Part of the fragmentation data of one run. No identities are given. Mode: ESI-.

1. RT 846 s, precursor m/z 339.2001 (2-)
132.7565 28
183.0112 77
216.6228 45
216.6491 125
254.9809 36
278.9865 78
283.3575 27
290.9863 51
298.9922 34
318.9799 47
339.2001 1000

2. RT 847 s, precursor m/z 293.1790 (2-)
61.0078 19
92.9946 26
96.9591 437
136.0884 93
192.1155 89
193.1595 432
229.0285 48
242.9869 23
249.1859 130
252.9868 56
272.9964 47
293.1794 1000

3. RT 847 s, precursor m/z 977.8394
106.1096 530
288.2967 520
302.2341 1000
601.6627 589
726.7194 552

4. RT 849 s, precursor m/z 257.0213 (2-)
52.6571 56
60.6804 103
62.0082 69
65.0840 62
188.9958 82
190.9919 109
213.0141 990
215.4727 66
216.9892 400
217.0100 91
217.9125 73
217.9333 258
219.8449 437
220.8451 201
221.8419 1000
223.5660 72
228.9889 112
236.9958 195
239.0394 66
257.0207 515

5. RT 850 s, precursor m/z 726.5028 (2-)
152.9948 245
255.2325 223
279.2331 671
280.2369 109
281.2484 1000
282.2521 138
283.2649 48
307.2645 185
309.2803 42
391.2254 42
415.2249 47

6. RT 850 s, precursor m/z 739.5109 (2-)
104.0591 77
109.6550 57
152.9956 181
184.1079 71
184.9839 54
279.2330 1000
280.2369 192
281.2489 614
302.2385 107
307.2642 244
309.2806 360
362.9822 63
415.2257 138
540.0129 69
727.8362 70
876.9556 68
948.8506 68

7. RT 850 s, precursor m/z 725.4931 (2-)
113.6641 51
152.9949 130
255.2323 76
268.1889 51
278.0742 52
279.2325 1000
280.2361 240
281.2486 735
282.2516 79

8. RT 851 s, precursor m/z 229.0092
229.0090 1000

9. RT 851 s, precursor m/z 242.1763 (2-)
60.8287 36
92.9947 26
177.0872 19
181.1590 302
194.9860 30
198.1857 19
202.9921 23
215.6523 79
222.9791 23
222.9999 25
224.1652 57
225.1492 457
242.1759 1000

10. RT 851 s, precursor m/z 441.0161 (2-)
51.2663 36
60.8274 58
96.9587 123
215.6607 202
441.0168 1000

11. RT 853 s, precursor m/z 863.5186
61.0030 503
61.0061 749
213.0144 1000
229.7734 351
515.8809 363

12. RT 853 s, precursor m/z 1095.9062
78.9576 1000
168.0428 611
255.2325 951
523.2866 321
539.7735 293
705.2853 357
779.6459 335

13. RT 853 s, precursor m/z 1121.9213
78.9579 855
118.0667 445
154.1238 407
276.0687 432
281.2480 941
302.1875 1000
338.4041 516
365.1040 384
457.4001 411
575.2998 446
713.1093 562
713.2374 531
779.6443 579
959.1059 404
1079.5851 442

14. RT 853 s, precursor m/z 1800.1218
136.0481 691
265.3915 791
386.4564 806
399.0561 796
713.2476 1000
713.3784 771
726.4259 814
1286.0297 827

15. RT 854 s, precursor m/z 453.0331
57.0217 50
61.0029 73
61.0059 56
125.9905 53
143.0105 176
213.0142 472
239.0107 69
325.8911 56
412.9854 78
453.0340 1000

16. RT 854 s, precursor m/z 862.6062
213.0141 1000
214.7724 304

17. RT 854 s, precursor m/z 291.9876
228.0250 948
291.9872 1000

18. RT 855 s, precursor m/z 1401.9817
152.9950 454
255.2329 1000
279.2326 196
281.2485 227
391.2259 198
409.2355 69
671.4673 76
673.4821 81

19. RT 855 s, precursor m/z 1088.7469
101.0710 250
109.9502 176
143.1180 446
155.0816 393
164.9336 192
183.1118 208
186.1243 300
197.1296 1000
256.2039 316
302.2408 286
337.8050 189
508.3438 231
704.5870 270
763.1177 207
893.6190 353
1088.7346 315

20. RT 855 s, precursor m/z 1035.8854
78.9578 1000
119.1301 208
168.0426 631
236.2649 225
255.2330 545
281.2460 305
697.1348 219

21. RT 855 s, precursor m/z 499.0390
61.0051 240
73.9505 128
132.0752 139
199.1332 119
213.0136 209
302.2388 229
430.9095 145
453.0328 1000

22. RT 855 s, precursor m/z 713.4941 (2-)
110.0878 90
119.9369 78
140.2556 78
152.9950 168
255.2326 591
279.2325 467
281.2490 1000
282.2526 123
307.2663 99
331.3660 78
537.4860 84

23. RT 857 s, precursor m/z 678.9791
61.0062 83
61.0093 61
166.9919 1000
302.1852 131
314.9854 130
345.3162 41
678.9772 163

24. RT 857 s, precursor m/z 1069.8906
78.9580 1000
152.1988 168
168.0427 573
236.8332 164
255.2335 947
269.1143 181
406.4966 173
710.4045 275
753.6285 407
1018.1202 213

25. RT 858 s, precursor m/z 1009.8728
78.9578 886
101.1254 132
168.0419 549
255.2321 1000
301.1769 154
302.2446 301
339.7303 142
540.5795 129
709.9149 237
753.6271 324
783.1286 144

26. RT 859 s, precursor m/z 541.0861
61.0083 71
195.0233 78
213.0140 760
257.0041 47
497.0956 1000

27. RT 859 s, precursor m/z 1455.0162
104.9947 201
152.9953 906
173.1772 221
218.9304 455
255.2329 614
256.2368 228
279.2325 1000
280.2352 323
281.2490 936
282.2523 407
283.2634 354
417.2389 212
693.7666 209
757.1199 254

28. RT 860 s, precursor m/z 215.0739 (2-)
56.1423 118
61.0039 138
116.9952 158
123.0276 127
125.8723 467
128.9952 338
166.9919 510
194.9872 1000
195.0056 233

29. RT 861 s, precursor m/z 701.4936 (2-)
152.9950 179
255.2329 869
255.2617 61
256.2370 77
281.2137 57
281.2487 1000
282.2522 78
283.2660 42
391.2271 103

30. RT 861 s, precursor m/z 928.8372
362.6679 1000
403.7561 946
448.9720 989
453.9795 865
554.8074 879

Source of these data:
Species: Mus musculus
Mass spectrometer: Thermo Q Exactive HF-X Orbitrap
Study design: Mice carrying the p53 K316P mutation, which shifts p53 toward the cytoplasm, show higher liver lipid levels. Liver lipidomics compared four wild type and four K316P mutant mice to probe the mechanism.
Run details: material: liver; strain: C57BL/6J; extract: water/methanol/MTBE liquid-liquid partition; genotype: p53 K316P mutant; method: reversed phase C18 lipidomics, positive/negative switching
Dataset: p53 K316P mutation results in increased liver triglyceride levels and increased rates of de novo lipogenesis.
